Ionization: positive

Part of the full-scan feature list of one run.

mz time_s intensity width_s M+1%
608.609 1026 9.1e1 5 -
590.573 1026 7.1e1 7 -
562.536 1026 5.9e1 12 -
582.594 1026 5.9e1 6 -
536.521 1026 5.2e1 43 -
550.543 1027 5.5e1 3 -
538.541 1027 5.1e1 4 -
622.634 1027 7.9e1 9 -
577.548 1027 6.6e1 9 -
620.609 1028 8.5e1 13 -
630.597 1028 6.1e1 28 -
678.692 1028 5.7e1 8 -
618.604 1029 7.1e1 10 -
750.530 1029 9.3e2 6 47
763.526 1029 4.8e2 6 -
685.444 1029 4.8e2 6 43
694.503 1029 3.7e2 6 52
663.462 1029 3.6e2 7 50
742.505 1029 1.0e2 5 64
764.541 1030 6.1e2 6 44
708.520 1030 5.1e2 6 49
747.534 1030 1.2e2 7 47
687.461 1030 6.8e1 5 -
579.566 1030 5.1e1 5 -
680.493 1030 1.0e2 5 46
701.419 1030 6.5e1 7 -
646.629 1031 6.0e1 35 -
696.514 1031 5.3e1 6 -
552.554 1032 6.7e1 23 -
568.582 1032 6.0e1 6 -
550.535 1032 5.5e1 7 -
650.668 1033 6.0e1 16 57
593.580 1033 5.4e1 10 -
566.567 1033 7.4e1 25 -
644.615 1033 5.2e1 10 -
594.600 1034 8.3e1 33 -
648.645 1034 6.9e1 34 -
576.552 1034 6.4e1 5 -
602.562 1034 5.5e1 9 -
603.565 1034 5.1e1 7 -
594.603 1035 8.6e1 3 -
636.646 1035 7.5e1 19 -
607.598 1035 6.0e1 13 -
554.564 1035 5.3e1 18 -
650.659 1035 6.6e1 7 -
678.685 1035 5.4e1 5 -
632.610 1036 6.9e1 11 62
616.578 1036 5.4e1 11 -
610.620 1036 6.4e1 6 -
664.671 1037 6.7e1 6 -
765.539 1037 5.6e1 5 -
622.625 1037 9.2e1 7 -
610.629 1037 6.7e1 7 -
182.195 1037 6.1e1 24 -
562.540 1037 5.5e1 3 -
608.614 1038 8.6e1 15 -
579.563 1038 5.2e1 6 -
619.586 1038 5.8e1 5 -
577.554 1038 5.5e1 11 -
590.564 1039 6.6e1 14 -
591.568 1039 5.4e1 13 -
632.616 1039 7.5e1 24 -
652.653 1039 6.1e1 5 -
750.534 1040 1.0e2 7 70
618.598 1040 7.8e1 26 -
638.649 1040 5.7e1 6 -
635.627 1040 5.1e1 7 -
617.581 1040 5.0e1 15 -
658.635 1041 5.6e1 16 -
660.649 1041 5.2e1 6 -
633.615 1041 5.1e1 8 -
567.562 1041 5.0e1 7 -
646.625 1041 7.4e1 17 -
662.659 1041 7.2e1 38 -
550.540 1041 6.2e1 10 -
593.585 1041 5.7e1 5 -
606.600 1042 8.9e1 44 -
634.630 1042 7.8e1 37 -
652.659 1042 6.1e1 5 -
540.553 1042 6.1e1 17 -
582.592 1042 6.1e1 5 -
619.600 1043 5.1e1 8 -
592.586 1043 8.3e1 34 -
604.581 1043 7.4e1 21 -
582.601 1043 6.6e1 16 -
576.548 1043 6.0e1 2 -
658.623 1043 5.3e1 4 -
676.672 1044 5.3e1 9 -
650.660 1044 6.3e1 7 -
604.590 1045 7.6e1 4 -
338.348 1045 7.2e1 16 -
610.624 1045 6.5e1 4 -
538.538 1045 5.5e1 20 57
648.645 1045 6.7e1 10 -
652.672 1045 5.5e1 9 -
594.598 1046 9.5e1 25 -
664.662 1046 6.9e1 11 -
562.537 1046 5.7e1 11 -
593.579 1046 5.6e1 4 -
805.490 1046 5.9e1 4 -
797.524 1047 5.9e3 4 40
792.568 1047 2.3e3 3 46
806.586 1047 6.1e2 3 50
731.442 1047 5.9e2 4 47
613.489 1047 5.8e2 3 49
1572.065 1047 5.1e2 2 102
813.501 1047 4.5e2 4 49
753.410 1047 2.9e2 4 43
820.603 1047 1.8e2 4 71
865.519 1047 1.7e2 5 -
833.483 1047 1.3e2 4 -
726.471 1047 1.3e2 4 -
862.615 1047 1.2e2 3 62
787.448 1047 1.1e2 4 -
747.421 1047 9.1e1 5 -
686.454 1047 7.7e1 4 48
859.614 1047 7.3e1 3 -
843.537 1047 6.3e1 3 -
771.473 1047 8.8e2 3 46
691.411 1047 4.6e2 4 44
726.482 1047 1.5e2 4 -
748.447 1047 1.5e2 4 -
767.518 1047 1.2e2 4 -
788.483 1047 1.1e2 4 -
725.425 1047 7.6e1 4 -
780.534 1047 7.4e1 3 -
789.472 1047 6.4e1 3 -
828.520 1047 6.2e1 3 61
707.400 1048 8.7e1 4 -
686.463 1048 8.4e1 4 44
634.637 1048 7.0e1 5 -
590.570 1048 6.1e1 9 -
619.602 1048 5.7e1 4 -
566.561 1049 7.0e1 9 -
579.561 1049 6.0e1 5 -
661.491 1049 5.4e1 5 -
595.601 1049 5.0e1 17 -
582.596 1050 7.1e1 8 -
588.545 1050 5.9e1 13 -
578.568 1050 8.0e1 5 -
636.646 1050 7.4e1 14 -
604.585 1050 7.0e1 10 -
630.595 1050 5.4e1 14 -
635.634 1051 5.3e1 12 -
550.534 1052 6.3e1 6 55
606.601 1052 8.3e1 9 -
564.558 1052 7.8e1 4 -
664.674 1052 5.9e1 3 -
620.616 1053 8.3e1 28 -
552.551 1053 7.4e1 21 -
646.634 1053 6.2e1 5 -
674.664 1053 5.8e1 8 -
596.607 1054 6.5e1 6 -
591.560 1054 6.3e1 9 -
660.638 1054 5.9e1 7 -
658.625 1054 5.6e1 9 -
644.610 1054 5.7e1 10 -
146.984 1056 2.4e2 16 -
562.538 1056 5.5e1 6 -
226.958 1058 7.4e1 8 -
664.676 1058 5.9e1 6 -
614.558 1058 5.6e1 9 -
578.570 1059 7.5e1 12 -
664.668 1059 6.7e1 4 -
603.561 1059 5.5e1 20 -
616.578 1059 6.0e1 20 -
630.586 1059 5.8e1 6 -
658.624 1059 5.1e1 3 -
593.586 1060 5.0e1 3 -
660.638 1060 6.1e1 10 -
618.588 1061 7.8e1 13 -
650.649 1061 7.0e1 6 -
648.637 1061 7.0e1 7 -
604.575 1061 6.4e1 11 -
540.548 1061 5.9e1 10 -
577.550 1061 5.5e1 4 -
646.625 1061 7.5e1 7 -
564.549 1061 7.4e1 12 -
676.675 1061 5.6e1 8 -
678.677 1061 5.2e1 14 -
602.561 1062 6.4e1 4 -
624.641 1062 6.4e1 26 -
636.642 1062 8.9e1 11 -
580.583 1062 8.5e1 42 -
607.597 1062 6.4e1 24 -
582.595 1062 6.1e1 12 -
591.567 1062 6.0e1 9 -
562.534 1062 5.9e1 8 -
630.599 1062 5.5e1 6 -
575.534 1062 5.1e1 9 -
606.596 1063 8.6e1 9 -
622.630 1063 8.4e1 27 -
590.565 1063 6.8e1 14 -
618.599 1063 6.7e1 6 -
538.539 1063 5.7e1 6 -
338.351 1063 5.5e1 7 -
644.609 1063 5.4e1 6 -
672.644 1063 5.2e1 4 -
592.580 1063 8.8e1 16 -
620.613 1063 8.5e1 9 -
605.581 1063 5.9e1 8 -
601.551 1063 5.0e1 9 -
577.542 1064 5.8e1 4 -
554.568 1064 5.6e1 14 -
576.555 1064 5.6e1 6 -
633.610 1064 5.2e1 5 -
604.583 1064 7.6e1 8 -
576.548 1064 6.7e1 20 -
635.625 1064 5.3e1 5 -
619.594 1064 5.2e1 8 -
624.650 1065 7.1e1 6 -
650.661 1065 6.7e1 14 -
616.583 1065 5.9e1 6 -
608.618 1065 8.3e1 8 -
566.571 1065 7.5e1 5 -
610.631 1065 6.9e1 20 -
550.532 1065 6.4e1 11 -
602.568 1065 5.8e1 3 -
540.556 1065 5.7e1 4 46
648.644 1066 6.1e1 4 -
595.594 1066 5.5e1 4 -
538.533 1066 5.2e1 4 -
565.550 1066 5.0e1 36 -
606.604 1066 7.6e1 3 -
593.584 1066 6.4e1 4 -
552.558 1066 5.5e1 3 -
621.612 1066 5.5e1 3 -
144.984 1067 4.3e2 14 -
103.959 1067 1.7e2 5 -
527.860 1067 6.6e1 4 -
589.544 1067 5.8e1 4 -
706.702 1068 5.4e1 5 -
490.821 1069 8.7e2 2 -
453.791 1069 5.8e2 2 -
449.796 1069 5.3e2 2 -
494.817 1069 3.3e2 2 -
486.829 1069 3.2e2 3 44
445.802 1069 1.4e2 3 -
184.988 1069 4.1e2 3 -
149.958 1069 3.7e2 2 -
151.955 1069 2.2e2 2 -
153.957 1069 1.8e2 2 -
303.888 1069 1.7e2 3 -
115.968 1069 1.2e2 2 -
102.510 1069 1.1e2 2 -
271.893 1069 8.6e1 3 -
117.964 1069 6.1e1 2 -
103.508 1069 6.0e1 2 -
182.971 1070 2.6e2 2 -
243.893 1070 1.5e2 4 -
284.916 1070 6.9e1 3 -
462.826 1070 6.7e1 3 -
312.892 1070 5.2e1 2 -
270.895 1070 9.3e1 5 -
358.820 1070 5.8e1 5 -
282.916 1071 1.1e2 6 -
165.990 1071 6.7e1 6 -
169.981 1071 5.2e1 7 -
242.895 1072 8.4e1 6 -
241.888 1072 4.1e2 7 22
254.920 1072 6.6e1 5 -
213.894 1073 8.2e1 5 -
313.818 1073 6.2e1 3 -
174.960 1073 5.1e1 5 -
253.915 1073 5.0e1 4 -
172.962 1074 1.0e2 3 -
131.934 1074 1.0e2 4 -
112.962 1075 6.0e1 18 -
275.894 1076 6.2e1 12 -
128.956 1076 1.9e2 21 -
303.891 1076 8.7e1 12 -
186.961 1077 1.6e2 14 -
158.964 1077 4.9e2 19 -
182.987 1077 1.8e2 5 -
154.994 1078 1.6e2 17 -
130.970 1079 2.7e2 18 9
110.020 1079 2.1e2 13 -
172.000 1079 7.3e1 11 -
142.968 1079 5.2e1 8 -
111.981 1079 1.1e2 4 -
171.996 1080 7.0e1 7 -
453.795 1080 5.4e1 7 -
259.896 1080 5.1e1 14 -
363.793 1081 5.9e1 4 -
147.973 1081 7.5e1 13 -
114.971 1081 6.6e1 27 -
258.892 1082 1.7e2 27 30
139.970 1083 7.4e1 29 -
113.964 1084 5.8e2 29 -
246.868 1084 1.4e2 8 15
363.798 1084 6.7e1 7 -
111.977 1084 9.9e1 14 -
141.959 1085 6.0e2 47 -
287.895 1085 1.1e2 13 -
159.972 1086 7.5e1 29 -
408.792 1086 6.8e1 12 16
363.796 1092 5.4e1 5 -
142.966 1093 6.8e1 29 -
118.945 1119 6.0e1 4 -
158.966 1160 6.8e1 6 -
